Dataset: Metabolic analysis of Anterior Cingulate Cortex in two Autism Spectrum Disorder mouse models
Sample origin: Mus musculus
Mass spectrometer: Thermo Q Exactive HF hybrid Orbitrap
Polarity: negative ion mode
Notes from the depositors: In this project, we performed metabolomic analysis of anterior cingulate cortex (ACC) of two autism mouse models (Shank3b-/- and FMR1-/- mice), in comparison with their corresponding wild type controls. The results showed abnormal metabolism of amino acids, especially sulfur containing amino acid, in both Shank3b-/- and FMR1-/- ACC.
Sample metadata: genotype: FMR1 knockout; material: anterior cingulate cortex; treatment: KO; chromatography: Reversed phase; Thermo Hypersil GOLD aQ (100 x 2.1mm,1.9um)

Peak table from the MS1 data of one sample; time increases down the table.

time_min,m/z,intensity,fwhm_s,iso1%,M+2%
3.15,116.9322,2.3e5,10,-,-
3.15,267.0473,1.3e5,13,-,-
3.17,267.0957,2.3e5,12,-,-
3.17,234.9084,1.5e5,4,-,-
3.19,160.8932,4.1e5,251,-,-
3.19,267.1575,3.8e5,2,-,-
3.19,116.9061,3.1e5,6,-,-
3.19,392.9960,3.0e5,21,21,-
3.19,116.9529,2.1e5,2,-,-
3.19,234.9130,1.6e5,7,-,-
3.21,267.0874,4.9e5,11,-,-
3.21,266.9911,4.9e5,3,-,-
3.21,235.9054,1.8e5,2,-,-
3.22,445.0318,9.2e5,21,21,-
3.22,135.0317,7.9e5,21,-,-
3.22,383.0151,4.5e5,21,-,-
3.22,592.0736,3.9e5,17,-,-
3.22,116.9515,3.0e5,3,-,-
3.22,384.0129,1.0e6,21,-,-
3.22,269.0790,8.1e5,21,-,-
3.22,330.0699,2.7e5,17,-,-
3.22,335.0619,1.4e5,19,-,-
3.23,385.0100,3.2e5,15,20,10
3.23,368.0012,1.7e5,13,-,-
3.24,349.0772,7.1e5,21,16,-
3.24,500.9519,2.1e5,22,-,-
3.24,303.0507,1.7e5,17,-,-
3.24,536.1586,4.0e5,11,-,-
3.24,411.0066,3.0e5,19,23,-
3.24,429.0209,2.1e5,22,-,-
3.24,591.0753,2.1e5,12,-,-
3.24,499.9542,2.0e5,22,-,-
3.24,501.9497,1.8e5,21,-,-
3.24,365.0511,1.6e5,19,-,-
3.24,593.0738,1.6e5,12,27,-
3.24,447.0288,1.3e5,18,-,-
3.25,287.9950,3.2e5,283,-,-
3.25,430.0185,2.9e5,21,-,-
3.26,366.9993,8.5e5,17,-,-
3.26,550.1666,2.1e5,9,-,-
3.26,557.1374,1.7e5,10,-,-
3.26,651.0967,1.2e5,12,-,-
3.28,114.9345,9.3e5,342,-,-
3.28,267.1484,5.1e5,2,-,-
3.28,118.9331,1.9e5,166,-,-
3.28,195.9062,4.2e5,34,-,-
3.28,156.8953,3.7e5,248,-,-
3.29,192.9118,1.5e5,30,-,-
3.31,268.0712,4.0e5,3,-,-
3.31,236.0366,2.2e5,1,-,-
3.31,235.0384,1.4e5,1,-,-
3.31,118.9273,5.6e5,139,-,-
3.31,162.8939,6.1e5,252,-,-
3.31,100.9263,4.0e5,222,7,-
3.31,116.9068,2.9e5,7,-,-
3.32,267.1565,4.0e5,3,-,-
3.32,116.9345,1.6e5,3,-,-
3.33,116.9520,2.6e5,3,-,-
3.34,158.8936,2.5e5,239,-,-
3.34,116.9310,2.2e5,4,-,-
3.36,236.0360,1.8e5,3,-,-
3.36,235.0377,1.2e5,7,-,-
3.37,234.9889,1.2e5,7,-,-
3.37,235.9868,1.9e5,8,-,-
3.39,266.9915,1.6e5,4,-,-
3.40,116.9230,2.9e5,2,10,-
3.42,235.9055,1.8e5,4,-,-
3.43,234.9119,1.6e5,14,-,-
3.44,235.9881,2.0e5,81,-,-
3.44,234.9875,1.5e5,79,-,-
3.44,116.9330,1.3e5,5,-,-
3.44,134.0477,5.7e5,21,-,-
3.44,235.9094,2.5e5,16,-,-
3.45,399.0240,2.3e5,23,-,-
3.45,234.9885,1.6e5,9,-,-
3.46,116.9523,2.4e5,3,-,-
3.47,116.9068,2.3e5,2,-,-
3.47,398.0262,1.7e5,15,-,-
3.48,234.9084,1.3e5,1,-,-
3.48,116.9340,1.2e5,1,-,-
3.49,235.9131,1.3e5,1,-,-
3.49,236.0390,2.5e5,7,-,-
3.50,161.8945,2.4e5,245,-,-
3.51,235.0442,1.3e5,5,-,-
3.52,236.0425,2.1e5,5,-,-
3.53,116.9521,2.3e5,5,-,-
3.53,235.0407,1.6e5,7,-,-
3.53,365.1361,4.3e5,12,-,-
3.53,116.9068,2.3e5,6,-,-
3.56,235.9121,1.9e5,3,-,-
3.56,234.9147,1.2e5,5,-,-
3.57,235.9052,1.7e5,3,-,-
3.58,235.9080,2.5e5,15,-,-
3.58,234.9105,1.6e5,15,-,-
3.59,236.0363,1.9e5,3,-,-
3.59,235.0381,1.3e5,4,-,-
3.59,259.1305,2.7e5,8,15,-
3.63,116.9325,1.8e5,8,-,-
3.64,116.9511,2.2e5,4,-,-
3.66,235.9132,1.2e5,4,-,-
